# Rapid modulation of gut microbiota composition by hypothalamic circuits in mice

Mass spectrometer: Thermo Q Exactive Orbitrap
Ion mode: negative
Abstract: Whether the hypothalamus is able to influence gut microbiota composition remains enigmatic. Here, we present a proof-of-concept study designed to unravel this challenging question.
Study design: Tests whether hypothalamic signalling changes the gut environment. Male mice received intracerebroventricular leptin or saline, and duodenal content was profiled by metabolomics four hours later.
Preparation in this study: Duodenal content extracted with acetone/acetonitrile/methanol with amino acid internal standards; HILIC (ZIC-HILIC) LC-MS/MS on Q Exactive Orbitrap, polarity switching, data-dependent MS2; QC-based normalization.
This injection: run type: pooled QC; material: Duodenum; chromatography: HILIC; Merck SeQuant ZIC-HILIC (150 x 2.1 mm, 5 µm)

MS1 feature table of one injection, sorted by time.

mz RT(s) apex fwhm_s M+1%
93.0086 1016 1.9e6 10 -
235.9538 1016 9.8e5 145 -
91.0044 1020 2.0e8 39 -
61.9883 1033 6.2e6 55 -
61.9883 1055 6.6e6 23 -
91.0044 1058 2.1e8 29 2
61.9883 1062 6.0e6 23 -
162.8402 1078 1.5e6 52 -
91.0043 1091 2.0e8 22 -
93.0086 1094 2.1e6 110 -
91.0043 1100 2.0e8 26 -
61.9883 1103 6.1e6 23 -
61.9884 1126 6.1e6 26 -
91.0015 1129 1.7e6 39 -
92.0076 1136 4.8e6 58 -
146.9672 1139 7.3e6 51 -
91.0044 1145 2.1e8 29 -
92.0076 1171 4.7e6 19 -
93.0086 1171 2.1e6 58 -
160.8431 1174 3.2e6 61 -
162.8402 1174 3.1e6 109 -
91.0044 1187 2.1e8 16 -
160.8431 1187 3.1e6 45 -
91.0044 1197 2.1e8 42 2
214.8806 1197 2.4e6 97 -
61.9883 1207 6.3e6 26 -
146.9672 1213 8.1e6 45 -
92.0077 1226 4.5e6 16 -
146.9672 1239 7.8e6 13 -
61.9883 1239 6.1e6 22 -
174.9570 1239 2.7e6 38 3
91.0044 1242 2.0e8 29 2
160.8431 1264 2.8e6 45 -
162.8402 1264 2.6e6 42 -
91.0044 1277 2.0e8 77 -
61.9883 1293 5.8e6 26 -
91.0044 1306 1.9e8 13 -
61.9883 1310 6.6e6 84 -
91.0018 1310 1.7e6 26 -
91.0013 1313 1.7e6 36 -
93.0086 1323 2.0e6 55 -
146.9671 1326 8.5e6 58 -
89.0251 1326 3.5e6 287 -
160.8431 1335 3.5e6 71 -
162.8402 1335 3.4e6 71 2
91.0014 1342 1.4e6 35 -
91.0044 1361 2.0e8 26 2
160.8431 1364 3.1e6 29 -
162.8402 1364 3.0e6 68 -
190.9293 1364 9.7e5 139 -
91.0044 1377 2.0e8 32 -
146.9672 1380 8.4e6 19 -
160.8431 1380 3.0e6 26 -
91.0074 1387 1.4e6 23 -
91.0014 1390 1.4e6 16 -
61.9883 1397 6.0e6 29 -
146.9672 1403 9.0e6 26 -
91.0044 1416 2.0e8 32 -
61.9883 1416 6.2e6 42 -
93.0086 1419 1.8e6 19 -
243.8994 1426 2.6e6 58 -
245.8948 1426 1.2e6 55 -
192.9295 1426 1.1e6 42 4
92.0077 1445 4.8e6 110 -
91.0074 1448 1.5e6 29 -
91.0044 1458 2.0e8 26 -
93.0086 1477 2.0e6 120 -
146.9672 1480 9.4e6 81 -
91.0044 1484 2.0e8 52 -
92.0079 1506 4.2e6 13 -
91.0073 1519 1.3e6 74 -
91.0044 1535 2.0e8 13 2
162.8402 1535 4.1e6 90 -
91.0043 1577 1.9e8 22 -
160.8431 1577 5.3e6 109 -
241.8992 1577 1.2e6 244 -
89.0251 1603 2.1e6 22 -
91.0044 1606 1.9e8 26 -
214.8807 1622 6.5e6 263 -
164.8371 1622 1.8e6 138 -
91.0072 1622 1.3e6 32 -
93.0087 1628 1.5e6 19 -
216.8771 1634 1.9e6 247 4
160.8431 1638 6.7e6 57 -
162.8402 1638 6.4e6 86 -
119.9482 1638 2.1e6 115 -
91.0044 1644 1.7e8 38 -
93.0088 1650 1.4e6 19 -
91.0044 1673 1.6e8 26 -
119.9483 1673 2.5e6 26 -
91.0015 1679 9.9e5 22 -
187.8619 1685 1.6e7 282 -
189.8589 1685 1.0e7 276 -
160.8432 1685 1.0e7 58 -
159.8797 1685 1.2e6 279 -
185.8665 1685 1.0e6 276 -
91.0044 1689 1.5e8 16 -
61.9883 1692 1.0e7 67 -
162.8403 1692 9.6e6 58 -
191.8559 1692 1.5e6 263 -
80.9753 1702 9.3e5 29 -
91.0044 1708 1.4e8 22 -
160.8432 1711 1.0e7 39 -
119.9483 1711 2.6e6 13 -
89.0251 1711 1.2e6 13 -
61.9883 1714 9.8e6 74 -
68.9958 1714 1.0e6 51 -
133.0155 1724 9.9e5 115 -
164.8371 1727 3.0e6 58 -
162.8403 1730 9.8e6 39 -
80.9753 1730 9.8e5 29 -
133.0155 1747 1.0e6 22 -
92.0079 1763 2.3e6 22 -
89.0251 1769 9.3e5 22 -
133.0155 1772 1.1e6 26 -
91.0044 1791 9.6e7 19 -
86.0001 1791 1.2e6 19 -
126.9372 1798 1.3e6 923 -
133.0155 1798 1.1e6 22 -
61.9883 1801 8.5e6 13 -
160.8432 1804 5.6e6 58 -
68.9958 1807 1.2e6 90 -
126.9372 1814 1.2e6 36 -
80.9752 1814 1.2e6 13 -
133.0155 1817 1.1e6 39 -
80.9753 1833 1.2e6 23 -
68.9958 1840 1.2e6 36 -
86.0001 1849 1.4e6 65 -
91.0044 1853 8.5e7 23 -
133.0155 1856 1.2e6 13 -
160.8432 1862 5.0e6 39 -
80.9753 1875 1.2e6 42 -
91.0044 1891 8.6e7 35 -
61.9883 1891 9.0e6 22 -
149.9956 1891 5.4e6 225 -
68.9958 1898 1.1e6 52 -
149.9956 1901 5.3e6 13 -
160.8432 1901 4.7e6 13 -
61.9883 1914 9.3e6 26 -
86.0002 1917 1.4e6 20 -
86.0001 1927 1.4e6 16 -
149.9956 1930 5.6e6 52 -
133.0155 1930 1.1e6 49 -
160.8431 1933 4.7e6 52 -
86.0001 1933 1.4e6 23 -
164.8371 1940 1.3e6 65 -
80.9753 1940 1.2e6 55 2
61.9883 1946 9.6e6 62 -
68.9958 1953 1.2e6 45 -
92.0077 1956 1.9e6 62 -
132.8691 1956 1.1e6 58 -
